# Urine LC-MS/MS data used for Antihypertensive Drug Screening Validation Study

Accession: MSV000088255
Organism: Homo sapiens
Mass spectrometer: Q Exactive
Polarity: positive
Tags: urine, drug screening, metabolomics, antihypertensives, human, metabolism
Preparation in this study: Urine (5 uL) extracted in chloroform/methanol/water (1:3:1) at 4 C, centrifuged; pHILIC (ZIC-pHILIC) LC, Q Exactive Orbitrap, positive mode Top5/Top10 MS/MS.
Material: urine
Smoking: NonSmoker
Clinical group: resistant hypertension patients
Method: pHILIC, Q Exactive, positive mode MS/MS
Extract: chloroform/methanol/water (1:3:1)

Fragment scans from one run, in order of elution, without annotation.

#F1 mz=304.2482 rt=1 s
199.1686 <11.3>
111.1165 <100.0>
69.0701 <74.2>
55.0544 <8.4>
53.0027 <4.9>

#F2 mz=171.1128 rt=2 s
171.1133 <76.5>
126.0916 <3.3>
125.1076 <100.0>
108.0815 <8.7>
100.1125 <11.1>
89.0707 <13.5>
84.0810 <4.4>
83.0851 <7.2>
72.0445 <29.0>
57.0578 <5.0>
55.0547 <10.7>

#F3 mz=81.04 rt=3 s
54.0343 <100.0>
53.9978 <31.0>

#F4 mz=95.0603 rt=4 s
95.0600 <29.7>
68.0497 <3.8>
54.0342 <80.9>
53.9977 <100.0>

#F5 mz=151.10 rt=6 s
127.9958 <100.0>
89.0596 <22.7>
75.9892 <4.6>
70.0071 <4.2>
64.9275 <58.8>

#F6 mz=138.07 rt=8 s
119.8546 <17.2>
110.0718 <100.0>
110.0597 <23.3>
94.0649 <23.2>

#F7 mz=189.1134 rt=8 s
189.1130 <83.7>
148.0865 <52.3>
124.9777 <5.9>
123.9635 <7.2>
107.0605 <100.0>
69.0966 <5.3>
66.0341 <55.7>
64.9274 <10.2>
62.9819 <24.8>

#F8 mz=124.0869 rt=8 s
124.0866 <100.0>
96.0443 <4.8>
83.0607 <22.6>
80.0498 <5.8>

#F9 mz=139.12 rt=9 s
139.1231 <100.0>
122.0601 <10.9>
111.0920 <7.4>
111.0553 <4.9>
98.0961 <7.0>
97.0757 <8.7>
96.1032 <4.3>
92.0354 <4.1>
70.0649 <7.1>

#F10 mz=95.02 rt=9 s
68.0497 <4.0>
54.0343 <95.5>
53.9978 <100.0>

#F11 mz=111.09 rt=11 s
111.0919 <100.0>
83.0600 <16.1>
70.0649 <30.0>
69.0699 <32.6>
56.0498 <3.4>

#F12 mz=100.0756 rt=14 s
100.0755 <100.0>
83.0858 <10.8>
83.0485 <6.8>
58.0290 <4.9>
55.0547 <9.8>

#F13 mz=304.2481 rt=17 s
199.1688 <11.6>
111.1164 <100.0>
69.0700 <68.8>
55.0547 <10.6>
53.0026 <4.7>

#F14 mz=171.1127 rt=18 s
171.1132 <82.8>
154.0867 <3.9>
142.0865 <3.1>
126.0916 <4.6>
125.1077 <100.0>
108.0804 <5.3>
100.1115 <5.6>
89.0707 <14.0>
84.0810 <5.7>
83.0851 <3.5>
72.0446 <35.5>
57.0574 <12.8>
55.0547 <11.3>

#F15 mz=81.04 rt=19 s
54.0343 <100.0>
53.9978 <27.1>

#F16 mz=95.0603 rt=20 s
95.0608 <40.1>
68.0496 <5.2>
54.0342 <71.0>
53.9977 <100.0>

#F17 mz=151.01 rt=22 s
151.0113 <12.8>
127.9957 <100.0>
89.9826 <4.3>
89.0595 <21.8>
86.1225 <4.7>
81.9842 <4.3>
64.9274 <45.8>
53.9390 <4.2>
52.0794 <4.4>

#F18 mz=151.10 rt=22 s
127.9959 <100.0>
89.0595 <13.1>
64.9275 <62.7>

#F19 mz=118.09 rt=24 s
111.0031 <11.0>
89.8961 <11.6>
59.0734 <41.6>
59.0317 <9.0>
58.0655 <100.0>
54.0146 <8.9>

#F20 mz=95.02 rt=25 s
68.0496 <10.7>
54.0342 <76.5>
53.9977 <100.0>

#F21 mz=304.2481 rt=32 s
199.1680 <13.1>
111.1164 <100.0>
69.0700 <76.5>
55.0547 <10.0>
53.0026 <4.9>

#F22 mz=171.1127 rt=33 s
171.1133 <71.9>
154.0867 <3.2>
126.0916 <3.5>
125.1077 <100.0>
108.0805 <8.6>
100.1115 <8.2>
89.0707 <12.6>
84.0810 <11.0>
83.0851 <3.5>
72.0445 <29.7>
57.0574 <11.5>
55.0543 <3.7>

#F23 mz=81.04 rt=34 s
54.0343 <100.0>
53.9978 <39.9>

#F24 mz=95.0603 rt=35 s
95.0601 <46.4>
68.0496 <8.3>
67.0294 <4.0>
54.0343 <74.7>
53.9978 <100.0>

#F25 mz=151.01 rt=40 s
151.0114 <22.3>
127.9955 <100.0>
123.9649 <7.9>
89.0595 <29.6>
64.9274 <51.2>

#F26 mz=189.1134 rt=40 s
189.1131 <77.3>
148.0869 <39.3>
119.9007 <6.0>
107.0606 <100.0>
66.0342 <64.9>
64.9274 <8.5>
62.9819 <13.4>

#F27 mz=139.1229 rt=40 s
139.1231 <100.0>
124.9380 <7.8>
122.0600 <8.9>
111.0920 <30.8>
98.0960 <12.5>
97.0757 <28.1>
70.0649 <9.5>
69.9599 <6.2>

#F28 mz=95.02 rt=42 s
68.0496 <3.3>
54.0343 <78.2>
53.9977 <100.0>

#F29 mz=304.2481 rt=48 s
199.1681 <10.5>
111.1164 <100.0>
83.0858 <3.1>
69.0700 <70.5>
55.0543 <8.7>
53.0023 <5.2>

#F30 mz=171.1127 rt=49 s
171.1131 <75.1>
126.0916 <3.1>
125.1076 <100.0>
112.0757 <3.9>
108.0804 <9.4>
100.1124 <13.2>
89.0708 <14.6>
84.0809 <8.8>
83.0851 <3.5>
72.0445 <29.4>
57.0573 <10.0>
55.0546 <11.1>

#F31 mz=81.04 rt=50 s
54.0343 <100.0>
53.9978 <43.2>

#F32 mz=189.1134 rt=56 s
189.1128 <73.6>
148.0869 <40.9>
125.0520 <5.7>
123.9217 <5.4>
107.0604 <100.0>
66.0341 <45.7>
64.9274 <8.7>
62.9819 <9.6>

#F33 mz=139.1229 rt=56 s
139.1231 <100.0>
122.0600 <6.9>
111.0920 <21.3>
111.0553 <9.1>
98.0961 <10.8>
97.0757 <12.1>
70.0649 <8.9>

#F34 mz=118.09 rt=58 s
80.0627 <9.8>
59.0730 <58.3>
58.0656 <100.0>

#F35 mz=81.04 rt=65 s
54.0343 <100.0>
53.9978 <34.7>

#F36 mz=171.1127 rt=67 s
171.1135 <100.0>
125.1077 <95.1>
108.0805 <3.0>
100.1115 <7.9>
89.0707 <12.9>
84.0810 <10.4>
72.0446 <28.0>
57.0574 <10.7>
55.0543 <9.8>

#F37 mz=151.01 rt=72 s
151.0114 <24.7>
127.9955 <100.0>
123.9649 <13.5>
90.0888 <5.9>
89.0596 <8.2>
64.9276 <59.9>

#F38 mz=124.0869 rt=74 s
124.0866 <100.0>
96.0443 <7.9>
83.8861 <5.6>
83.0607 <14.6>
80.0498 <11.2>

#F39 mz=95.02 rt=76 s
68.0496 <4.5>
54.0342 <77.3>
53.9977 <100.0>

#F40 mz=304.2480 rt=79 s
199.1689 <13.2>
111.1164 <100.0>
69.0700 <80.7>
55.0547 <13.6>
53.0023 <6.4>

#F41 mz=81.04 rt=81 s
54.0343 <100.0>
53.9978 <37.6>

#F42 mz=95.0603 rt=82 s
95.0600 <41.0>
68.0497 <4.4>
54.0343 <77.1>
53.9977 <100.0>

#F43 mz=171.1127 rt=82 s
171.1132 <81.4>
125.1076 <100.0>
108.0805 <9.8>
100.1115 <4.3>
89.0708 <15.0>
84.0810 <9.3>
72.0445 <26.9>
57.0574 <10.9>
55.0547 <10.6>

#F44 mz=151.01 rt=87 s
151.0114 <23.9>
127.9956 <100.0>
123.9649 <12.2>
89.0596 <24.5>
64.9274 <59.9>
63.0374 <4.8>

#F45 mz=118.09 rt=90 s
100.9433 <10.4>
99.8716 <8.8>
93.9785 <11.1>
59.0731 <47.5>
58.0653 <100.0>

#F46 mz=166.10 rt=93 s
166.0974 <16.2>
124.0867 <100.0>
118.0604 <4.3>
83.0600 <14.1>
73.0650 <4.8>

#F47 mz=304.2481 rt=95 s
199.1685 <13.4>
111.1165 <100.0>
69.0701 <72.8>
55.0544 <10.6>
53.0023 <4.6>

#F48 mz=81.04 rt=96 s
54.0343 <100.0>
53.9977 <26.4>

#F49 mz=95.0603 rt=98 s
95.0601 <36.9>
68.0496 <3.8>
67.0294 <3.4>
54.0343 <71.6>
53.9978 <100.0>

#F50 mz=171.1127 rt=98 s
171.1132 <71.8>
154.0867 <5.2>
125.1075 <100.0>
108.0805 <3.4>
100.1125 <6.4>
89.0707 <6.6>
84.0810 <9.7>
72.0445 <17.0>
57.0574 <7.6>
55.0547 <7.8>

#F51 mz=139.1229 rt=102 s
139.1230 <100.0>
122.0600 <5.5>
111.0919 <21.4>
111.0553 <6.2>
98.0960 <9.6>
97.0756 <27.4>
70.0649 <26.9>
64.9825 <4.0>

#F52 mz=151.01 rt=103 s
151.0113 <32.5>
127.9956 <100.0>
123.9648 <6.4>
109.9852 <6.7>
105.9759 <6.3>
89.0595 <13.4>
64.9275 <46.3>

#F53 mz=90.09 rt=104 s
90.0913 <51.5>
72.0811 <100.0>
70.0649 <10.2>

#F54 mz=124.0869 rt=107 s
124.0864 <100.0>
96.0443 <7.4>
83.0607 <18.8>
80.0498 <4.4>

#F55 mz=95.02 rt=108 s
68.0496 <7.7>
54.0343 <72.4>
53.9978 <100.0>

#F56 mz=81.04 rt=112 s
54.0343 <100.0>
53.9978 <27.8>

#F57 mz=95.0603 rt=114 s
95.0601 <43.8>
68.0496 <7.9>
54.0343 <81.6>
53.9978 <100.0>

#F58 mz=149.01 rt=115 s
125.9977 <100.0>
73.0645 <17.9>
62.9294 <47.9>
59.0494 <17.5>

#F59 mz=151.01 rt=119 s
151.0114 <26.2>
146.0737 <6.6>
127.9955 <100.0>
99.0634 <5.7>
92.9534 <7.2>
89.0595 <36.1>
87.8984 <5.5>
67.0299 <4.6>
64.9275 <63.9>
58.0064 <5.9>

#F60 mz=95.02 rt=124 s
68.0496 <3.7>
54.0343 <71.4>
53.9978 <100.0>

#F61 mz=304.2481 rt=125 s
199.1685 <13.3>
111.1163 <100.0>
69.0700 <74.5>
55.0548 <13.1>
53.0027 <7.5>

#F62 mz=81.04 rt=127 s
54.0343 <100.0>
53.9977 <31.8>

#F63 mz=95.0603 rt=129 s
95.0600 <37.8>
68.0496 <7.6>
54.0343 <74.8>
53.9977 <100.0>

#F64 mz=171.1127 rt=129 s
171.1133 <77.7>
125.1076 <100.0>
108.0804 <9.4>
100.1115 <3.6>
89.0707 <12.0>
84.0802 <6.2>
83.0858 <3.3>
72.0446 <20.2>
57.0573 <10.2>
55.0547 <9.4>

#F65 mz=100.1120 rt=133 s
100.1115 <94.2>
83.0851 <85.2>
82.0652 <24.9>
58.0655 <23.8>
58.0290 <19.0>
55.0547 <100.0>

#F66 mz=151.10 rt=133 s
127.9957 <100.0>
101.9639 <6.1>
92.8616 <6.1>
89.0595 <10.9>
64.9275 <49.2>
58.9492 <5.2>

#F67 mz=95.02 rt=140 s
68.0496 <3.7>
54.0343 <68.4>
53.9978 <100.0>

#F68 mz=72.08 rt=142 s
72.0810 <100.0>
64.6997 <2.3>
57.0573 <11.2>
55.0547 <15.0>
53.0664 <2.2>

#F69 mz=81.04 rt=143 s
54.0343 <100.0>
53.9978 <32.0>

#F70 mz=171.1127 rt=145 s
171.1132 <86.1>
125.1076 <100.0>
108.0804 <6.7>
100.1124 <9.1>
89.0707 <10.3>
84.0809 <7.9>
72.0444 <24.0>
57.0573 <11.0>
55.0543 <9.6>

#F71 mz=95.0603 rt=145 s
95.0601 <29.8>
68.0496 <9.8>
54.0343 <80.2>
53.9978 <100.0>

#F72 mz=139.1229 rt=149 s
139.1230 <100.0>
121.0394 <5.1>
111.0919 <20.6>
111.0553 <7.7>
109.0763 <7.4>
98.0960 <21.5>
97.0766 <25.9>
96.0809 <8.1>
70.0655 <8.3>
56.9651 <3.9>
53.9499 <3.1>

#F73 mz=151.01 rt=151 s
151.0113 <15.1>
129.8604 <6.6>
127.9955 <100.0>
96.9659 <6.4>
91.8798 <7.3>
89.0595 <33.0>
85.8887 <5.5>
64.9273 <45.8>

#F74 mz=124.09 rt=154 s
124.0865 <100.0>
107.0604 <6.0>
83.0607 <18.2>
59.0141 <3.7>

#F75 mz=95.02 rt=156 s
68.0497 <3.9>
54.0344 <68.7>
53.9979 <100.0>

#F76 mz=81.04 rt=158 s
54.0343 <100.0>
53.9978 <31.2>

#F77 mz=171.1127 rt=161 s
171.1131 <78.5>
125.1075 <100.0>
112.0757 <3.4>
108.0804 <7.9>
89.0707 <10.5>
84.0809 <8.1>
72.0445 <25.1>
57.0573 <11.7>
55.0546 <10.3>

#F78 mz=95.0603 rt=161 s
95.0602 <26.6>
68.0496 <3.8>
54.0343 <70.1>
53.9977 <100.0>

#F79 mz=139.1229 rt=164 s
139.1229 <100.0>
122.0613 <4.1>
111.0919 <23.4>
111.0553 <5.3>
98.0969 <23.8>
97.0766 <22.5>
90.9349 <3.9>
70.0649 <21.1>
56.9651 <5.1>

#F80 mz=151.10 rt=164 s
127.9958 <100.0>
123.9635 <6.8>
89.0595 <13.4>
64.9274 <36.4>
53.9075 <4.4>

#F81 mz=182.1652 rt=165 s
139.1234 <100.0>
111.0919 <27.2>
98.0969 <7.3>
97.0766 <20.6>
96.0809 <4.8>
70.0649 <21.5>

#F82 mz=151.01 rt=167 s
151.0131 <8.2>
144.9433 <7.5>
127.9957 <100.0>
97.8753 <6.3>
89.0596 <27.4>
88.9640 <5.9>
64.9275 <48.7>

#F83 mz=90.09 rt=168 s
90.0911 <53.0>
72.0810 <100.0>
70.0649 <10.8>

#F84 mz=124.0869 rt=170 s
124.0864 <100.0>
96.0443 <6.4>
86.9948 <3.3>
83.0599 <14.6>
80.0491 <4.0>

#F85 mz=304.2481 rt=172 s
199.1687 <11.6>
111.1164 <100.0>
91.0543 <3.9>
69.0700 <76.2>
55.0544 <12.0>
53.0028 <6.6>

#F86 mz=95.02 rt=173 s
68.0497 <3.7>
54.0343 <71.9>
53.9978 <100.0>

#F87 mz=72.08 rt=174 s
72.0806 <100.0>
57.0574 <12.6>
55.0543 <13.9>

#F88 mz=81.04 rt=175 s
54.0343 <100.0>
53.9978 <34.5>

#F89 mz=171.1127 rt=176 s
171.1131 <73.0>
154.0867 <3.6>
125.1076 <100.0>
108.0805 <4.0>
100.1125 <5.9>
89.0707 <8.6>
84.0810 <4.0>
83.0851 <3.3>
72.0445 <24.4>
57.0574 <9.5>
55.0547 <7.6>

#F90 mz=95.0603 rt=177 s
95.0601 <25.7>
54.0343 <59.7>
53.9978 <100.0>

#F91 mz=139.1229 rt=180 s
139.1229 <100.0>
111.0919 <20.6>
111.0552 <6.5>
98.0960 <9.7>
97.0756 <23.6>
95.8944 <4.9>
70.0649 <19.0>
56.9650 <5.0>
